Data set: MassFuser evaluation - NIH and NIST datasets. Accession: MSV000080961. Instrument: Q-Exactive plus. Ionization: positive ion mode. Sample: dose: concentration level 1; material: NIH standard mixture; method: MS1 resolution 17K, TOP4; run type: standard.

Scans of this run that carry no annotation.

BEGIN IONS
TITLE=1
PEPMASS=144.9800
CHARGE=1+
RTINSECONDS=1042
121.9662 100
62.9295 17
103.9555 11
85.0398 7
144.9822 4
59.0608 3
116.9719 3
84.9598 2
118.9674 2
117.9796 1
81.0144 1
122.9702 1
END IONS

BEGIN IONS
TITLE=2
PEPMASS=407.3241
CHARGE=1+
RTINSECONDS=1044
120.0808 100
121.0843 80
181.1056 48
180.1020 38
182.1079 28
122.0874 14
69.0703 2
57.0703 2
71.0861 2
90.9767 2
184.0730 2
140.1070 1
END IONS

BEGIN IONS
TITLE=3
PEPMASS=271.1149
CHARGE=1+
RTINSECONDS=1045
271.1147 100
57.0704 7
71.0858 6
85.1015 5
182.8434 5
57.8942 5
106.0447 5
END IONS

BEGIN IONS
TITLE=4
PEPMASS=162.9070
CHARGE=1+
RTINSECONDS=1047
84.9599 100
105.0337 73
139.0271 34
121.0162 28
90.9764 24
122.0711 21
112.9835 13
END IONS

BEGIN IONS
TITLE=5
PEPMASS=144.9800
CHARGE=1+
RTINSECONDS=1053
121.9662 100
62.9295 16
103.9556 10
85.0398 7
144.9823 4
116.9719 3
59.0609 3
118.9675 2
122.9702 1
84.9598 1
END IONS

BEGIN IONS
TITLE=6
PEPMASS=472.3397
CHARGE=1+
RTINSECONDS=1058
326.2090 100
298.1773 75
257.1753 41
160.0734 27
214.1203 19
312.1928 10
180.1022 10
327.2129 10
174.0893 10
59.0608 8
161.0810 8
400.2827 8
201.1125 7
299.1800 7
382.2729 7
120.0807 4
285.2049 4
106.0626 4
193.0712 4
228.1366 3
200.9521 3
433.3791 2
END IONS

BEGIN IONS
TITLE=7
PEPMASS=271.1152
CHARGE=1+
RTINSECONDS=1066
271.1152 100
230.1398 13
225.1098 4
158.8814 4
END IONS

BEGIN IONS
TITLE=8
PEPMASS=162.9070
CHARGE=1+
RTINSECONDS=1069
84.9600 100
139.0270 90
105.0340 69
121.0164 64
90.9770 30
122.0715 21
139.9826 18
146.0722 17
95.9344 14
58.9356 12
END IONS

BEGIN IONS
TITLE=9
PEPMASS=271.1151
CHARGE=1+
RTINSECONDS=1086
271.1150 100
135.0030 4
124.0877 4
213.9040 3
END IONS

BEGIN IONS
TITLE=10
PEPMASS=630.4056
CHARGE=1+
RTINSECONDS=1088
377.2666 100
630.4053 21
359.2560 14
378.2699 13
595.3646 5
577.3542 4
263.1632 1
373.6965 1
491.4733 1
END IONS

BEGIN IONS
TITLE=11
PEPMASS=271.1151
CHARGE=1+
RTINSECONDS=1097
271.1151 100
225.1103 6
230.1405 6
148.0869 4
135.0031 4
125.0092 3
123.0812 3
136.9449 3
END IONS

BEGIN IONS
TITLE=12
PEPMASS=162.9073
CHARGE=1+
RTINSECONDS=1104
139.0270 100
105.0336 97
121.0163 44
113.9637 43
90.9765 40
84.9599 36
122.0712 33
131.9740 23
75.9266 20
69.9928 19
END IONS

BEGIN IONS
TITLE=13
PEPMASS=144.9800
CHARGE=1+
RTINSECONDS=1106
121.9662 100
62.9295 17
103.9556 10
85.0398 6
144.9823 4
59.0609 3
116.9721 2
118.9672 2
122.9700 1
END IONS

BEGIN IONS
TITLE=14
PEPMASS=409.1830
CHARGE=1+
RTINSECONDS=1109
172.1156 100
116.0529 77
57.0704 43
204.0878 20
59.9907 18
89.0421 4
173.1185 4
128.1428 2
73.0288 2
89.0598 2
130.0690 2
90.9767 2
55.0548 2
71.0861 2
END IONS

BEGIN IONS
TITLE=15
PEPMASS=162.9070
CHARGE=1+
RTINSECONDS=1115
139.0273 100
121.0166 99
90.9769 35
122.0715 30
84.9600 17
END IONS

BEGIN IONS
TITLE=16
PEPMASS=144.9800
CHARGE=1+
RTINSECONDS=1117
121.9662 100
62.9295 16
103.9556 10
85.0398 4
144.9822 4
59.0608 3
116.9721 2
122.9701 1
118.9674 1
END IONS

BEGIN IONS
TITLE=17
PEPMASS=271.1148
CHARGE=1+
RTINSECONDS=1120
271.1150 100
230.1390 8
135.0029 7
148.0871 6
57.0704 4
124.0872 4
69.9232 4
58.9714 4
51.0047 3
END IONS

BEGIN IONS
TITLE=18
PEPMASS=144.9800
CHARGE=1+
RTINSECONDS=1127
121.9662 100
62.9295 16
103.9556 11
85.0398 5
144.9823 4
59.0608 3
116.9720 2
122.9701 1
118.9674 1
END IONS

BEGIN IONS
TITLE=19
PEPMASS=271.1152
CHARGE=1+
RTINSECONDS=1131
271.1153 100
230.1417 7
135.0034 6
225.1114 5
124.0874 5
148.0873 4
258.2981 3
196.0580 3
60.9776 3
57.0285 2
END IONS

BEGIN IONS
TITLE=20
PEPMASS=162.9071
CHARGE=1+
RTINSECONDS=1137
139.0268 100
121.0164 89
90.9768 38
105.0335 36
122.0717 28
84.9598 26
93.0412 15
135.8781 14
END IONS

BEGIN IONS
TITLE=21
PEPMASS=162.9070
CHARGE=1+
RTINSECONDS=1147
121.0164 100
139.0272 89
105.0340 72
90.9769 65
122.0720 20
113.9641 18
103.9156 12
END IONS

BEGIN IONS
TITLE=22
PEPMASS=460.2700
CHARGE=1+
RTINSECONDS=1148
119.0856 100
135.0804 28
415.2165 25
393.2417 15
90.9768 5
69.0341 5
120.0896 5
179.1007 4
80.9532 4
118.9132 3
END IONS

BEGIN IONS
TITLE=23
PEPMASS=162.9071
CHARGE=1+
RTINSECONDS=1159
139.0274 100
121.0168 97
90.9770 89
122.0719 45
105.0339 42
123.0797 27
121.0763 26
122.0078 18
END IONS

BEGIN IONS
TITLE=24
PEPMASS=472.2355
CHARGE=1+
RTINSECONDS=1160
413.1990 100
385.2036 28
431.2100 27
59.0609 23
181.0530 20
167.0377 7
183.0318 6
414.2057 6
195.0701 6
219.0320 5
253.0029 5
171.0316 5
153.0217 5
329.1047 4
64.9780 4
273.0798 4
291.0548 4
169.0158 4
221.0853 4
245.0488 4
383.1935 3
147.1693 3
END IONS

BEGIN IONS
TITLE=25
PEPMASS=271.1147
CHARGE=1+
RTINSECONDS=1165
271.1153 100
135.0034 6
230.1415 4
239.1038 3
64.9779 3
160.0482 2
137.8404 2
END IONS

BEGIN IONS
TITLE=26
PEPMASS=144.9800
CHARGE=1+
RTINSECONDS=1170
121.9662 100
62.9295 16
103.9556 10
144.9822 4
85.0398 4
59.0608 2
116.9720 2
122.9700 1
END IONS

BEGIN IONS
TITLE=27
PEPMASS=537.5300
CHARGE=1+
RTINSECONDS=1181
282.2782 100
281.2939 28
299.3058 13
283.2833 5
282.3065 5
320.6525 4
140.0678 4
89.0598 3
210.9489 3
52.9022 3
55.0845 2
END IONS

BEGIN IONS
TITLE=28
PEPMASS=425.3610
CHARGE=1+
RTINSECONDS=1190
425.3612 100
90.9767 11
162.9984 11
80.9480 4
184.8885 3
391.0523 3
53.9806 2
END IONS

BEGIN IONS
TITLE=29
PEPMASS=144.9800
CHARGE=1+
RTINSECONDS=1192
121.9662 100
62.9295 16
103.9556 10
144.9822 4
85.0398 3
59.0608 2
116.9720 2
122.9699 1
118.9675 1
END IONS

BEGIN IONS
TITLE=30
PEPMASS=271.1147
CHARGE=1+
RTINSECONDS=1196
271.1149 100
135.0029 19
230.1398 4
225.1107 3
148.0869 3
64.9780 2
90.9770 2
127.8277 2
53.0688 2
END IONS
